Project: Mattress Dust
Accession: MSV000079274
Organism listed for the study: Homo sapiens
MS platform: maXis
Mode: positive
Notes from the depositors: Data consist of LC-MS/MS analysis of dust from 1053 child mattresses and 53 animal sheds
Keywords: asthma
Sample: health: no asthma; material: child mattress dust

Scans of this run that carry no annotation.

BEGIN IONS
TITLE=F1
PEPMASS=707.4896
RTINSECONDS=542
707.490 100
END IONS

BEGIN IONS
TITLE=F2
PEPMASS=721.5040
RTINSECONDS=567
721.507 100
END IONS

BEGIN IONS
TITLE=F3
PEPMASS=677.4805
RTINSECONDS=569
133.086 2
677.480 100
END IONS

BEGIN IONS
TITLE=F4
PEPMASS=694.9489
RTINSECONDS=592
133.086 17
144.078 7
177.111 11
691.487 15
692.493 15
694.948 100
END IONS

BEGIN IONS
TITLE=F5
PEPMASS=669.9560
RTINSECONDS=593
131.069 30
133.086 86
144.077 59
166.090 59
175.096 29
177.111 100
188.101 30
221.140 36
283.264 44
377.212 47
463.258 36
END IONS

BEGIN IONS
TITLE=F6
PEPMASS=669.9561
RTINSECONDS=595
133.086 100
144.075 57
166.089 50
177.113 57
188.102 28
210.115 27
289.167 36
309.282 35
END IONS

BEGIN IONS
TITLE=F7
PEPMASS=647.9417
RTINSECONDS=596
133.088 100
144.076 66
166.091 50
177.112 57
188.101 27
199.098 29
221.134 22
222.140 21
232.131 31
333.188 27
334.196 29
377.214 42
421.242 20
END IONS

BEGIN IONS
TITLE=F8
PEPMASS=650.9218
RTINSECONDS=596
133.084 6
166.089 6
177.111 7
221.132 8
333.185 5
377.215 6
421.235 5
647.466 23
648.472 19
650.919 100
END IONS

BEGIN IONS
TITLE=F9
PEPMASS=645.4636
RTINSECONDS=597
124.082 47
133.086 100
177.115 74
221.137 65
415.255 35
END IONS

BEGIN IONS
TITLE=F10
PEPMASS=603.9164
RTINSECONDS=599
133.085 73
144.077 45
166.089 27
177.112 100
188.104 27
221.136 43
232.128 24
289.165 36
333.189 39
377.215 32
421.243 38
END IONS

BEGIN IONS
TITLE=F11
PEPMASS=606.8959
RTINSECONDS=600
133.085 4
144.073 4
333.187 5
603.442 53
604.447 100
606.894 73
END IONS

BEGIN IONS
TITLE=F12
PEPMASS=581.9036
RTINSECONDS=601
133.085 56
144.076 49
155.097 25
166.089 31
177.111 53
188.102 35
221.139 32
265.162 22
283.262 100
377.216 47
END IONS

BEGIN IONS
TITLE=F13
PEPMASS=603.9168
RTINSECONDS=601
133.087 100
144.077 62
177.113 67
333.185 68
377.212 52
END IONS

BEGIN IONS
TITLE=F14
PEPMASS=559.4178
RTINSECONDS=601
559.417 100
END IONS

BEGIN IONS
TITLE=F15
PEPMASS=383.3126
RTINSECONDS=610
214.253 4
368.387 11
383.313 100
END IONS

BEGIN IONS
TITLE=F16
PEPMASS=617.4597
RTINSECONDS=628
133.084 3
617.458 100
END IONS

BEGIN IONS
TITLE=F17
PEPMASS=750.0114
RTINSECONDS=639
124.078 30
133.086 100
144.079 43
166.090 62
177.111 85
188.103 50
199.096 32
333.183 28
336.253 43
377.217 44
421.242 34
END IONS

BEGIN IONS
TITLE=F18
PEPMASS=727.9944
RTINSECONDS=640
102.067 21
117.089 20
133.086 44
144.076 100
166.091 32
177.112 50
188.102 30
221.138 19
253.281 19
333.191 23
377.210 23
385.363 22
END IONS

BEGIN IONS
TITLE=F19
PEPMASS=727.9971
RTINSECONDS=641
124.080 28
133.086 83
144.079 41
166.089 50
177.111 100
188.100 60
210.114 24
221.141 26
265.166 24
377.219 30
419.228 31
499.356 22
END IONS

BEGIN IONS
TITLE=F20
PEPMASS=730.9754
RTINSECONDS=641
133.084 11
144.079 5
166.089 10
177.109 11
188.101 7
221.136 11
232.130 5
289.158 5
333.184 9
377.217 6
728.990 5
730.978 100
END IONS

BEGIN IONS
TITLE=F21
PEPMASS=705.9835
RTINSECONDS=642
102.068 22
133.085 85
144.076 58
166.087 42
177.112 100
178.112 20
188.103 61
210.112 50
221.136 30
333.185 35
377.215 49
378.237 23
386.372 21
421.246 27
485.342 25
END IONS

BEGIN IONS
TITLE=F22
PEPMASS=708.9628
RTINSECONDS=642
133.085 5
144.077 10
166.090 6
177.113 10
188.100 5
221.137 4
297.318 4
333.189 8
377.216 4
706.488 4
708.963 100
END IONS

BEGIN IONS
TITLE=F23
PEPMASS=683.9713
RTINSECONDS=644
124.077 24
133.085 100
134.089 28
144.076 69
166.088 25
177.115 65
210.116 21
221.137 37
232.128 32
377.210 37
419.217 26
421.245 28
499.365 20
END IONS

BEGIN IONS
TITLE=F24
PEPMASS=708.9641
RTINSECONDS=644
133.083 14
144.074 16
188.105 10
333.181 15
708.961 100
END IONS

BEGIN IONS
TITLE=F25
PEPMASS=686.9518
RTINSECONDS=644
133.086 5
144.074 10
166.089 8
177.111 12
188.103 7
221.132 5
333.191 6
377.210 6
683.387 4
686.949 100
END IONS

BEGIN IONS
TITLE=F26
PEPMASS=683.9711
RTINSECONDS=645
122.062 19
133.085 100
144.077 42
166.090 52
177.115 51
188.102 44
221.137 24
232.128 24
333.191 23
421.245 25
END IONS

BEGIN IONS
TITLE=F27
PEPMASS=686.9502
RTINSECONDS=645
133.084 10
144.075 13
166.088 11
177.112 8
210.114 6
232.128 4
289.161 5
377.214 5
419.226 4
421.238 4
523.273 5
686.950 100
END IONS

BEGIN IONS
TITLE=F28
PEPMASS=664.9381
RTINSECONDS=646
133.087 10
144.077 10
166.089 6
177.111 7
188.105 4
210.111 6
221.138 5
232.127 8
309.277 5
333.190 7
334.194 4
377.213 4
421.239 3
664.937 100
END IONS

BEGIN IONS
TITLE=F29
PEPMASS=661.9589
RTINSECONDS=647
102.066 13
133.085 100
144.077 50
155.096 17
166.089 47
177.111 50
188.103 33
221.137 15
333.190 27
377.215 28
413.285 17
419.222 13
421.243 17
427.302 10
441.316 15
443.307 11
457.305 12
657.358 24
659.467 29
END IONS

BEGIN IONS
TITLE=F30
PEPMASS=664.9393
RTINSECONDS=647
133.087 3
144.077 14
166.090 6
177.112 3
188.102 2
210.117 2
221.137 8
232.123 3
276.157 3
283.262 2
309.279 4
333.188 4
375.196 2
377.212 3
421.246 3
515.345 3
664.936 100
END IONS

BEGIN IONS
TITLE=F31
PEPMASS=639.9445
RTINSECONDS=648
133.087 100
134.087 22
144.077 68
146.092 17
166.089 36
177.113 83
188.102 36
221.138 28
265.163 30
283.262 32
333.185 29
377.212 23
421.235 26
471.319 22
513.381 17
569.315 23
613.347 29
END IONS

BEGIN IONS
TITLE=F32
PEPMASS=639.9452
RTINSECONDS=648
102.066 12
133.085 100
144.076 76
145.077 12
155.099 13
166.090 24
177.112 68
188.101 32
210.110 22
221.137 21
283.263 35
311.297 20
333.187 28
375.200 23
377.211 35
421.234 15
457.311 15
463.249 16
485.329 17
499.360 14
513.370 13
613.340 27
END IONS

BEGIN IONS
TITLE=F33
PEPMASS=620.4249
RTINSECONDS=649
133.086 91
144.077 100
166.090 39
177.115 38
188.100 31
221.140 30
377.212 40
END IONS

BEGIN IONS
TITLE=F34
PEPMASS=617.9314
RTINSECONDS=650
117.090 11
133.086 100
144.076 53
166.089 33
177.113 66
188.103 32
199.094 16
221.136 23
232.129 12
283.171 12
333.185 19
347.165 17
377.216 20
419.223 11
421.244 17
471.324 13
513.378 10
569.317 16
595.323 13
613.343 16
615.440 61
END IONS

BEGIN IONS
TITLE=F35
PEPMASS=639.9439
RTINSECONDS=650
124.078 35
133.085 87
144.077 52
177.111 46
188.102 54
221.139 48
265.158 53
283.264 100
311.287 49
377.217 37
421.236 64
END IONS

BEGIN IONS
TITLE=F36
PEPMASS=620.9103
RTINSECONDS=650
133.085 6
144.076 6
166.087 9
188.101 4
210.116 3
289.158 4
333.189 4
377.211 6
419.230 2
499.357 3
620.911 100
END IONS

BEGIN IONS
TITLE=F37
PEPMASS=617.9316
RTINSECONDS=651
133.085 82
144.076 57
166.093 23
177.111 100
221.138 19
333.188 31
377.217 30
422.249 18
485.346 29
613.342 23
615.440 23
END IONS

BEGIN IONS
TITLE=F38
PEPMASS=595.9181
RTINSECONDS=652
117.090 12
124.078 23
133.084 53
144.075 33
166.088 38
177.110 100
188.099 18
333.188 32
377.215 18
391.181 17
421.239 23
441.319 17
471.326 15
479.255 17
499.359 13
525.290 23
569.314 27
END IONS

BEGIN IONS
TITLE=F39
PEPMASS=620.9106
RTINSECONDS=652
133.086 6
166.085 6
377.219 5
620.910 100
END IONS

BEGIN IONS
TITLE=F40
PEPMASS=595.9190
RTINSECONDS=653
124.081 20
133.085 70
134.087 23
144.076 64
166.089 55
177.111 100
188.102 43
210.117 24
221.138 54
222.140 18
331.176 20
333.188 64
377.213 20
419.230 20
421.238 49
422.240 18
463.241 21
485.338 18
499.363 22
523.274 21
569.303 19
570.312 18
END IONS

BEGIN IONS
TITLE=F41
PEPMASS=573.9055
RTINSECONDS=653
124.080 25
133.085 100
144.076 45
166.089 45
177.111 63
188.104 32
210.115 25
221.138 22
333.186 26
377.214 43
421.242 43
569.305 45
571.416 61
END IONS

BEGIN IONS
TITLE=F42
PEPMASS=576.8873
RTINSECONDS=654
133.088 6
144.077 7
166.092 7
177.110 7
221.133 7
421.237 7
569.305 9
576.885 100
END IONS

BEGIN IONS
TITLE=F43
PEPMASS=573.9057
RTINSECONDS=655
124.079 45
133.085 100
144.076 52
155.181 25
166.089 28
177.113 84
178.117 29
188.102 29
221.136 35
305.154 25
333.186 40
377.218 40
378.216 32
441.309 26
471.333 32
569.316 42
571.414 28
END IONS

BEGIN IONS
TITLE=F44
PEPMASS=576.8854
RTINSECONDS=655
133.086 7
377.206 7
378.219 5
421.239 5
576.888 100
END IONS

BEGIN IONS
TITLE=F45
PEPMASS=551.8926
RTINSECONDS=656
131.070 22
133.085 32
144.075 57
166.088 32
177.111 100
178.112 22
221.136 38
289.164 30
333.190 57
377.213 32
481.265 36
525.291 23
END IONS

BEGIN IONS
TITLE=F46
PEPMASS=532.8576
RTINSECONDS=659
133.085 8
144.076 9
166.092 9
177.109 9
525.287 9
532.857 100
END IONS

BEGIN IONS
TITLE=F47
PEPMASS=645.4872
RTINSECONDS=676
645.487 100
END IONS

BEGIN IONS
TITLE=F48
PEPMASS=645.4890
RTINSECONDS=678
645.490 100
END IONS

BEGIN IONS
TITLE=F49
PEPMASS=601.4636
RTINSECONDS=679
601.463 100
END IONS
